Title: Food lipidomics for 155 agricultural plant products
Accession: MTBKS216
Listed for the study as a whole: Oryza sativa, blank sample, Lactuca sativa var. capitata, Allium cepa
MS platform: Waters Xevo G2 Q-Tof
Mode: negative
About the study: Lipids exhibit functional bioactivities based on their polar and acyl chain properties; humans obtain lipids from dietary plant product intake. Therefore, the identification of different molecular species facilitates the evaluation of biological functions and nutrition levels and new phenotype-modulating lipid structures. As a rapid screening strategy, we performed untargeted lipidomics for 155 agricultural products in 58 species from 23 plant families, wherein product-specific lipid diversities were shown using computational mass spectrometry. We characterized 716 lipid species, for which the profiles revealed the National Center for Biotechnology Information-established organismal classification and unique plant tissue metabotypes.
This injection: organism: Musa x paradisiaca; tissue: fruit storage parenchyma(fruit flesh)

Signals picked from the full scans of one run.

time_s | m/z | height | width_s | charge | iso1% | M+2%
576 | 162.8395 | 2.4e2 | 1 | - | - | -
576 | 673.4782 | 4.4e2 | 3 | - | - | -
576 | 180.8616 | 2.1e2 | 2 | - | - | -
576 | 142.8825 | 3.3e2 | 2 | - | - | -
577 | 672.4632 | 6.0e2 | 2 | - | - | -
577 | 134.0371 | 2.0e2 | 2 | - | - | -
577 | 124.0527 | 3.6e2 | 2 | - | - | -
577 | 199.8043 | 4.4e2 | 3 | - | - | -
577 | 134.8954 | 2.4e2 | 2 | - | - | -
578 | 156.8941 | 4.5e2 | 2 | - | - | -
578 | 148.0538 | 3.0e2 | 2 | - | - | -
578 | 324.7070 | 2.7e2 | 3 | - | - | -
578 | 146.9695 | 3.2e2 | 2 | - | - | -
578 | 669.4482 | 2.9e2 | 4 | - | - | -
578 | 320.7148 | 4.6e2 | 2 | - | - | -
579 | 299.1979 | 6.0e2 | 2 | - | - | -
579 | 226.9010 | 2.2e2 | 2 | - | - | -
579 | 144.8801 | 5.4e2 | 3 | - | - | -
579 | 157.0514 | 1.9e2 | 2 | - | - | -
579 | 671.4627 | 6.0e2 | 4 | - | - | -
579 | 187.9409 | 5.4e2 | 2 | - | - | -
579 | 142.8835 | 5.7e2 | 2 | - | - | -
580 | 697.4800 | 3.0e2 | 2 | - | - | -
580 | 320.7193 | 6.0e2 | 3 | - | - | -
580 | 162.8925 | 2.4e2 | 6 | - | - | -
580 | 324.7176 | 2.1e2 | 3 | - | - | -
581 | 255.8264 | 4.2e2 | 1 | - | - | -
581 | 106.0417 | 2.4e2 | 1 | - | - | -
581 | 219.8452 | 5.3e2 | 2 | - | - | -
581 | 159.9785 | 2.2e2 | 2 | - | - | -
581 | 160.8946 | 5.5e2 | 1 | - | - | -
581 | 300.2094 | 3.5e2 | 2 | - | - | -
581 | 699.4996 | 2.0e2 | 3 | - | - | -
582 | 139.0043 | 4.1e2 | 2 | - | - | -
582 | 123.0561 | 2.6e2 | 4 | - | - | -
582 | 107.0235 | 2.4e2 | 3 | - | - | -
582 | 669.4636 | 5.3e2 | 1 | - | - | -
583 | 673.4831 | 3.9e2 | 2 | - | - | -
583 | 697.4714 | 4.2e2 | 2 | - | - | -
583 | 672.4894 | 3.7e2 | 3 | - | - | -
583 | 219.8437 | 4.3e2 | 2 | - | - | -
583 | 107.0291 | 2.3e2 | 1 | - | - | -
584 | 133.0135 | 2.0e2 | 2 | - | - | -
584 | 134.0372 | 2.7e2 | 4 | - | - | -
584 | 324.7166 | 3.3e2 | 2 | - | - | -
584 | 138.0191 | 2.1e2 | 2 | - | - | -
585 | 146.9652 | 4.4e2 | 5 | - | - | -
585 | 243.9013 | 2.4e2 | 3 | - | - | -
586 | 101.9348 | 2.5e2 | 3 | - | - | -
586 | 697.4914 | 3.1e2 | 4 | - | - | -
586 | 245.9436 | 2.8e2 | 2 | - | - | -
586 | 195.8081 | 5.9e2 | 2 | - | - | -
586 | 142.8868 | 3.1e2 | 1 | - | - | -
586 | 286.7549 | 2.5e2 | 2 | - | - | -
587 | 695.4695 | 6.9e2 | 2 | - | - | -
587 | 257.8127 | 2.9e2 | 2 | - | - | -
587 | 160.8422 | 2.0e2 | 2 | - | - | -
587 | 124.0435 | 2.8e2 | 1 | - | - | -
588 | 130.0389 | 3.2e2 | 2 | - | - | -
588 | 673.4835 | 2.8e2 | 4 | - | - | -
588 | 218.8732 | 1.9e2 | 2 | - | - | -
588 | 320.7146 | 5.9e2 | 2 | - | - | -
588 | 485.2760 | 3.1e2 | 2 | - | - | -
588 | 101.9323 | 3.1e2 | 1 | - | - | -
588 | 124.0539 | 3.0e2 | 3 | - | - | -
588 | 120.0535 | 2.0e2 | 2 | - | - | -
589 | 299.1967 | 5.2e2 | 4 | - | - | -
589 | 669.4422 | 4.6e2 | 2 | - | - | -
589 | 133.0389 | 2.1e2 | 2 | - | - | -
589 | 671.4676 | 6.5e2 | 9 | 1 | 28 | -
589 | 697.4728 | 5.5e2 | 4 | - | - | -
589 | 157.9318 | 2.3e2 | 3 | - | - | -
590 | 257.8155 | 4.3e2 | 1 | - | - | -
590 | 318.7133 | 3.0e2 | 2 | - | - | -
590 | 324.7142 | 3.0e2 | 3 | - | - | -
590 | 146.9616 | 2.8e2 | 2 | - | - | -
590 | 142.8822 | 6.0e2 | 4 | - | - | -
590 | 320.7177 | 4.2e2 | 2 | - | - | -
591 | 219.8473 | 4.3e2 | 4 | - | - | -
591 | 673.4751 | 2.6e2 | 3 | - | - | -
591 | 148.0500 | 3.5e2 | 2 | - | - | -
591 | 137.0106 | 2.1e2 | 2 | - | - | -
592 | 671.4583 | 7.0e2 | 4 | - | - | -
592 | 319.2281 | 3.0e2 | 2 | - | - | -
592 | 133.0106 | 2.4e2 | 2 | - | - | -
592 | 201.9547 | 2.3e2 | 3 | - | - | -
592 | 697.4840 | 5.2e2 | 2 | - | - | -
593 | 169.8767 | 2.0e2 | 2 | - | - | -
593 | 195.8103 | 5.5e2 | 6 | - | - | -
593 | 255.8209 | 2.6e2 | 2 | - | - | -
593 | 240.8722 | 2.4e2 | 3 | - | - | -
594 | 221.8391 | 2.8e2 | 3 | - | - | -
594 | 144.8829 | 6.2e2 | 2 | - | - | -
594 | 673.4823 | 3.2e2 | 2 | - | - | -
594 | 320.7147 | 5.1e2 | 2 | - | - | -
595 | 182.8353 | 3.6e2 | 2 | - | - | -
595 | 150.0640 | 3.1e2 | 3 | - | - | -
595 | 199.8027 | 5.0e2 | 2 | - | - | -
595 | 805.6082 | 3.2e2 | 2 | - | - | -
595 | 159.9746 | 2.8e2 | 1 | - | - | -
596 | 669.4453 | 2.9e2 | 4 | - | - | -
596 | 221.8427 | 3.3e2 | 3 | - | - | -
596 | 300.2050 | 2.2e2 | 2 | - | - | -
596 | 324.7066 | 3.4e2 | 2 | - | - | -
596 | 133.0110 | 2.4e2 | 2 | - | - | -
596 | 106.0395 | 2.0e2 | 3 | - | - | -
596 | 671.4667 | 5.2e2 | 2 | - | - | -
596 | 180.8614 | 2.6e2 | 2 | - | - | -
597 | 144.8795 | 7.4e2 | 8 | - | - | -
597 | 261.8962 | 2.5e2 | 2 | - | - | -
597 | 199.8058 | 3.9e2 | 2 | - | - | -
597 | 106.0430 | 3.2e2 | 3 | - | - | -
597 | 288.7558 | 2.0e2 | 1 | - | - | -
598 | 146.9654 | 5.3e2 | 2 | - | - | -
598 | 320.7157 | 4.1e2 | 2 | - | - | -
598 | 123.0583 | 3.8e2 | 1 | - | - | -
598 | 169.8766 | 2.8e2 | 2 | - | - | -
598 | 121.0374 | 2.1e2 | 2 | - | - | -
598 | 344.1826 | 2.3e2 | 2 | - | - | -
598 | 672.4747 | 2.4e2 | 2 | - | - | -
599 | 697.4871 | 3.0e2 | 3 | - | - | -
599 | 320.7194 | 4.6e2 | 3 | - | - | -
599 | 106.0354 | 2.9e2 | 2 | - | - | -
599 | 134.0358 | 2.8e2 | 2 | - | - | -
599 | 162.8903 | 2.1e2 | 2 | - | - | -
599 | 669.4531 | 2.8e2 | 2 | - | - | -
599 | 255.8214 | 2.4e2 | 4 | - | - | -
600 | 142.8836 | 3.2e2 | 2 | - | - | -
600 | 261.8882 | 3.0e2 | 2 | - | - | -
600 | 491.3532 | 2.3e2 | 2 | - | - | -
600 | 138.0213 | 2.3e2 | 2 | - | - | -
600 | 195.8113 | 4.3e2 | 4 | - | - | -
600 | 492.1163 | 2.6e2 | 5 | - | - | -
600 | 134.8947 | 2.0e2 | 1 | - | - | -
601 | 672.4640 | 3.4e2 | 3 | 1 | 53 | -
601 | 101.9322 | 2.6e2 | 1 | - | - | -
601 | 107.0194 | 2.2e2 | 3 | - | - | -
601 | 671.4694 | 6.5e2 | 4 | - | - | -
601 | 199.8002 | 2.6e2 | 2 | - | - | -
601 | 197.8040 | 5.8e2 | 5 | - | - | -
601 | 695.4602 | 3.5e2 | 2 | - | - | -
601 | 106.0390 | 2.0e2 | 2 | - | - | -
602 | 187.9401 | 3.1e2 | 2 | - | - | -
602 | 130.9941 | 3.2e2 | 2 | - | - | -
602 | 160.8905 | 2.3e2 | 2 | - | - | -
602 | 137.0331 | 4.6e2 | 2 | - | - | -
602 | 159.9739 | 3.2e2 | 2 | - | - | -
602 | 430.6258 | 2.6e2 | 3 | - | - | -
602 | 112.9990 | 2.2e2 | 3 | - | - | -
602 | 219.8448 | 5.9e2 | 4 | - | - | -
603 | 221.8412 | 4.5e2 | 2 | - | - | -
603 | 159.8917 | 4.1e2 | 1 | - | - | -
603 | 142.8839 | 6.4e2 | 3 | - | - | -
603 | 697.4803 | 4.4e2 | 2 | - | - | -
604 | 148.0509 | 3.9e2 | 3 | - | - | -
604 | 432.6307 | 2.7e2 | 1 | - | - | -
604 | 138.0185 | 3.5e2 | 3 | - | - | -
604 | 257.8203 | 2.5e2 | 2 | - | - | -
604 | 180.8607 | 1.9e2 | 2 | - | - | -
604 | 187.9429 | 3.2e2 | 1 | - | - | -
604 | 669.4459 | 2.0e2 | 2 | - | - | -
604 | 195.8124 | 4.0e2 | 2 | - | - | -
604 | 673.4783 | 2.2e2 | 6 | - | - | -
605 | 144.8787 | 6.7e2 | 3 | - | - | -
605 | 255.8255 | 2.1e2 | 3 | - | - | -
605 | 137.0355 | 2.2e2 | 4 | - | - | -
606 | 320.7159 | 5.8e2 | 6 | - | - | -
606 | 187.9396 | 3.2e2 | 5 | - | - | -
606 | 485.2788 | 4.1e2 | 3 | - | - | -
606 | 243.8970 | 3.6e2 | 1 | - | - | -
606 | 191.8571 | 2.6e2 | 2 | - | - | -
606 | 189.8604 | 2.3e2 | 4 | - | - | -
607 | 101.9348 | 2.5e2 | 3 | - | - | -
607 | 122.0291 | 3.4e2 | 3 | - | - | -
607 | 199.8025 | 2.2e2 | 3 | - | - | -
607 | 157.9320 | 2.0e2 | 2 | - | - | -
607 | 672.4649 | 5.5e2 | 2 | - | - | -
607 | 219.8444 | 5.0e2 | 4 | - | - | -
607 | 221.8425 | 4.6e2 | 4 | - | - | -
608 | 697.4904 | 3.4e2 | 3 | - | - | -
608 | 322.7162 | 6.0e2 | 9 | - | - | -
609 | 144.0214 | 4.9e2 | 2 | - | - | -
610 | 187.9443 | 3.7e2 | 3 | - | - | -
610 | 669.4506 | 2.7e2 | 3 | - | - | -
610 | 146.8793 | 2.5e2 | 2 | - | - | -
610 | 300.2013 | 3.3e2 | 2 | - | - | -
611 | 144.8814 | 5.4e2 | 4 | - | - | -
611 | 197.8073 | 6.0e2 | 9 | - | - | -
611 | 696.4769 | 2.6e2 | 1 | - | - | -
611 | 199.8050 | 3.8e2 | 4 | - | - | -
611 | 259.8197 | 2.5e2 | 2 | - | - | -
611 | 138.0197 | 2.4e2 | 4 | - | - | -
612 | 673.4750 | 7.3e2 | 2 | - | - | -
612 | 300.2049 | 2.8e2 | 2 | - | - | -
612 | 182.8355 | 2.6e2 | 9 | - | - | -
612 | 221.8391 | 2.4e2 | 5 | - | - | -
613 | 107.0267 | 2.0e2 | 5 | - | - | -
613 | 300.1965 | 3.1e2 | 2 | - | - | -
613 | 669.4392 | 4.1e2 | 2 | - | - | -
613 | 255.8203 | 2.2e2 | 4 | - | - | -
